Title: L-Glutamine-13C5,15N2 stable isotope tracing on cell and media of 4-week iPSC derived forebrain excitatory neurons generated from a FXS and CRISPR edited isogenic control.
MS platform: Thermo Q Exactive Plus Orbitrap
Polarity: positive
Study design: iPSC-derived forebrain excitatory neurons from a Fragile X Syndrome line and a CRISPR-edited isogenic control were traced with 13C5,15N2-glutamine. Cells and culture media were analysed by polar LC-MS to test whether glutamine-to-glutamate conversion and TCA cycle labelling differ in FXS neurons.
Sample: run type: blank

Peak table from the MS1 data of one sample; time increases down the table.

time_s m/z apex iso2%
386 280.169 1.0e5 -
386 488.394 7.7e4 -
386 271.143 7.5e4 -
386 128.090 6.1e4 -
387 223.075 7.7e5 -
387 118.080 2.5e5 -
387 301.111 2.1e5 -
387 140.038 1.6e5 -
387 245.057 1.4e5 -
387 212.085 1.0e5 -
387 203.139 1.0e5 -
387 284.114 1.0e5 -
387 396.195 9.8e4 -
387 100.051 9.5e4 -
387 101.060 8.3e4 -
387 169.076 6.6e4 -
387 257.149 6.4e4 -
389 340.259 8.3e4 -
390 141.066 1.6e5 -
390 371.148 1.2e5 -
390 172.170 7.7e4 -
390 195.113 6.7e4 -
390 232.118 6.0e4 -
392 531.269 9.1e5 -
392 284.164 6.6e5 -
392 477.205 4.3e5 -
392 499.187 3.7e5 -
392 179.064 2.3e5 -
392 161.092 1.1e5 -
392 241.110 9.7e4 -
392 133.079 9.4e4 -
392 161.096 7.7e4 -
393 397.144 1.8e5 -
393 319.167 1.2e5 -
393 103.087 6.5e4 -
393 163.087 6.1e4 -
395 116.066 7.5e5 -
395 126.055 3.3e5 -
395 116.065 3.0e5 -
395 315.152 2.0e5 -
